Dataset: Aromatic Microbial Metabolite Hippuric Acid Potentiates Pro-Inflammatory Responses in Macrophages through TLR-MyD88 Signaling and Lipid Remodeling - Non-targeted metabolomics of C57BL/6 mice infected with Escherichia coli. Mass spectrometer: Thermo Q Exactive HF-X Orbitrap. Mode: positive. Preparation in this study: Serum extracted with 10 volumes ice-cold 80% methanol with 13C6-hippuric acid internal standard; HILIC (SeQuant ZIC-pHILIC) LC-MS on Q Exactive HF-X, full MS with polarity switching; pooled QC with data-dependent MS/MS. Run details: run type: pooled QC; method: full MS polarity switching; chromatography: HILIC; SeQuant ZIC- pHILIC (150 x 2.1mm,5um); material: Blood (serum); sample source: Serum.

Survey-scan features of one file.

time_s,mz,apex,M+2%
211,171.1496,6.7e6,-
212,88.0759,4.2e6,-
213,182.1028,2.9e5,-
214,171.0769,3.4e6,-
214,193.1341,6.4e5,-
214,241.0936,3.9e5,-
217,151.0619,8.4e5,-
217,283.1042,4.1e5,-
218,239.1395,7.1e6,-
218,240.1024,9.4e5,-
219,141.1138,4.3e6,-
219,176.0711,7.1e5,-
219,150.1129,4.7e5,-
219,140.0346,3.5e5,-
220,146.0816,1.9e6,-
220,257.1500,3.2e5,-
223,132.0659,5.1e6,-
223,86.0603,2.4e6,-
223,61.0400,1.9e6,-
224,162.0765,2.4e6,-
224,144.0659,2.2e6,-
224,120.0659,5.9e5,-
225,130.0866,1.1e6,-
227,114.0553,5.3e6,-
227,276.1962,6.4e5,-
227,176.0922,3.8e5,-
227,614.3468,3.1e5,-
228,173.0813,1.1e6,-
228,105.0743,8.7e5,-
228,245.1501,8.2e5,-
228,174.0765,4.7e5,-
228,256.1660,4.2e5,-
228,156.0659,4.1e5,-
228,58.0378,3.5e5,-
228,58.0383,3.1e5,-
229,168.1235,5.9e6,-
229,131.0707,2.8e5,-
230,118.0865,6.0e6,-
230,139.0427,1.3e6,-
230,152.0379,4.6e5,-
230,232.1617,2.9e5,-
231,115.0586,3.3e5,-
232,172.1336,1.9e6,-
232,85.0287,4.9e5,-
232,377.1461,4.9e5,-
232,245.0959,3.5e5,-
232,232.1482,3.2e5,-
233,239.1395,7.0e6,-
233,137.0461,8.9e5,-
233,251.0779,7.9e5,-
233,257.1136,7.4e5,-
233,214.0997,4.3e5,-
233,153.1277,2.9e5,-
234,139.0506,6.7e6,-
234,60.0447,3.1e5,-
237,250.0714,3.5e5,-
238,220.1184,6.9e6,-
238,171.1132,6.2e6,-
238,215.1395,6.3e5,-
238,241.0587,3.6e5,-
239,166.1078,1.2e6,-
239,218.1109,3.4e5,-
240,268.1044,6.1e6,-
240,61.0399,2.4e6,-
240,130.0866,1.0e6,-
240,113.0600,1.0e6,-
240,160.1336,8.2e5,-
241,122.0815,2.5e6,-
241,175.1081,4.2e5,-
245,239.1394,6.5e6,-
245,112.0508,1.4e6,-
245,136.0621,1.4e6,-
246,258.1089,8.5e5,-
246,313.1762,5.8e5,-
246,184.0585,3.2e5,-
246,270.3158,2.7e5,-
247,186.0765,9.7e5,-
248,131.0454,6.5e5,-
249,259.0792,3.3e5,-
250,152.1285,4.1e6,-
250,315.1588,3.8e5,-
250,127.0755,3.0e5,-
251,168.1234,5.6e6,-
251,141.1138,5.3e6,-
251,258.1704,2.7e6,-
251,111.0556,4.0e5,-
252,142.0693,4.2e5,-
252,431.0977,3.8e5,-
254,239.1395,6.0e6,-
254,210.1340,9.6e5,-
254,304.2487,8.5e5,-
254,88.0395,4.7e5,-
254,303.0714,4.1e5,-
254,115.0751,3.5e5,-
254,104.0724,2.8e5,-
255,161.0965,3.1e5,-
256,114.0704,9.7e5,-
256,146.1179,8.4e5,-
256,114.0736,6.0e5,-
256,114.0714,4.0e5,-
